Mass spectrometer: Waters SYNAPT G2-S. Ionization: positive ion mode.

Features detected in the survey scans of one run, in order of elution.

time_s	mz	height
765	602.292	4.1e2
766	533.232	6.6e2
766	324.144	5.0e2
766	772.348	5.0e2
766	714.303	4.9e2
766	588.208	4.5e2
766	391.148	5.9e2
766	760.215	5.3e2
766	417.162	7.6e2
766	604.274	5.7e2
766	485.199	5.6e2
766	576.262	4.6e2
766	536.156	4.0e2
767	510.247	4.2e2
767	524.217	5.5e2
767	670.264	5.1e2
767	621.281	4.9e2
767	674.304	7.7e2
767	833.221	7.4e2
767	351.150	6.2e2
767	375.093	6.2e2
767	480.210	4.9e2
767	487.499	6.1e2
767	435.174	5.9e2
767	908.242	4.4e2
768	560.235	5.4e2
768	462.202	4.1e2
768	364.138	4.0e2
768	493.224	5.8e2
768	275.092	4.0e2
768	741.297	4.0e2
768	603.264	6.6e2
768	533.236	5.4e2
768	324.143	4.5e2
768	595.256	4.2e2
769	604.283	5.2e2
769	417.156	4.4e2
769	790.349	4.0e2
769	701.306	5.4e2
769	559.226	4.5e2
769	611.303	4.3e2
769	557.218	6.1e2
770	184.991	4.3e2
770	452.200	4.2e2
770	324.147	7.3e2
770	391.148	6.7e2
770	550.251	5.9e2
770	241.268	4.7e2
770	422.191	3.9e2
770	483.248	3.9e2
773	714.297	6.4e2
773	199.105	7.9e2
773	556.232	6.4e2
773	577.243	6.2e2
773	329.105	5.0e2
773	701.315	4.0e2
774	630.270	7.9e2
774	416.148	6.0e2
774	503.209	5.5e2
774	588.203	4.7e2
774	674.302	5.6e2
774	575.288	4.5e2
774	489.199	4.4e2
774	462.199	4.3e2
774	668.342	4.1e2
774	772.341	5.5e2
774	432.176	4.9e2
774	417.166	4.7e2
775	907.248	5.4e2
775	241.271	4.4e2
775	692.322	4.1e2
775	390.157	5.1e2
775	242.922	4.2e2
775	480.214	7.0e2
775	280.092	5.7e2
775	702.312	4.6e2
775	268.260	4.5e2
775	730.269	4.4e2
775	98.974	4.2e2
775	560.228	4.2e2
775	605.266	4.1e2
776	714.295	6.7e2
776	462.200	3.9e2
776	559.227	7.3e2
777	453.183	6.2e2
777	659.236	6.0e2
777	564.259	4.8e2
777	528.190	4.7e2
777	275.090	4.4e2
777	715.300	4.3e2
777	418.148	5.4e2
777	175.116	5.3e2
777	329.108	5.0e2
777	556.236	6.6e2
777	589.202	4.1e2
778	199.107	4.1e2
778	751.222	6.8e2
778	319.127	6.3e2
778	745.339	4.7e2
778	643.256	7.7e2
778	907.240	5.1e2
778	228.086	4.3e2
778	489.186	4.3e2
778	576.263	4.4e2
778	202.177	4.2e2
778	252.119	4.0e2
779	326.372	6.4e2
779	647.300	5.0e2
779	646.325	4.4e2
779	906.244	6.6e2
779	577.250	5.3e2
779	545.221	4.5e2
779	422.187	4.4e2
779	307.124	6.2e2
779	422.193	4.8e2
779	599.227	4.3e2
780	180.996	4.0e2
780	268.296	6.1e2
780	515.209	5.1e2
780	576.255	4.8e2
780	286.306	4.2e2
780	329.100	5.1e2
780	671.323	4.8e2
780	506.222	5.0e2
782	573.228	4.6e2
782	275.091	3.9e2
782	908.241	5.3e2
782	772.342	4.2e2
782	471.173	4.6e2
782	111.091	4.6e2
782	536.157	4.4e2
782	981.261	4.2e2
782	557.217	4.1e2
782	439.213	4.0e2
782	686.190	6.9e2
782	741.300	4.7e2
782	611.177	4.3e2
782	544.162	4.0e2
783	359.118	7.6e2
783	506.208	6.9e2
783	285.330	4.4e2
783	596.190	4.2e2
783	476.201	3.9e2
783	433.156	6.5e2
783	417.164	5.0e2
783	391.147	6.5e2
783	280.113	5.2e2
783	241.268	4.0e2
784	493.224	6.7e2
784	505.222	4.0e2
784	604.278	4.3e2
784	471.168	4.1e2
784	599.782	6.7e2
784	701.305	6.3e2
784	674.315	4.0e2
784	550.247	7.6e2
784	375.090	4.4e2
784	718.342	4.1e2
785	646.319	6.2e2
785	588.193	5.0e2
785	341.176	4.9e2
785	745.346	4.6e2
785	376.351	4.5e2
785	505.229	4.6e2
785	574.240	4.0e2
785	363.154	4.6e2
785	631.259	4.0e2
786	907.240	4.6e2
786	564.261	6.2e2
786	835.224	5.3e2
786	428.027	4.0e2
786	452.198	4.1e2
786	573.226	4.0e2
786	329.104	5.9e2
786	834.216	5.3e2
788	760.213	8.2e2
788	324.142	6.6e2
788	462.202	4.2e2
788	520.230	4.4e2
789	907.245	5.4e2
789	630.276	4.6e2
789	557.227	4.2e2
789	615.200	4.0e2
789	346.305	6.8e2
789	670.262	5.1e2
789	612.169	4.0e2
789	537.259	5.6e2
789	268.296	5.5e2
789	621.279	4.6e2
789	578.250	4.0e2
790	556.238	4.1e2
790	644.267	4.2e2
790	714.302	6.5e2
790	187.142	5.0e2
790	435.172	4.5e2
790	242.281	4.7e2
790	557.221	4.5e2
792	180.995	4.1e2
792	444.173	8.2e2
792	559.236	7.9e2
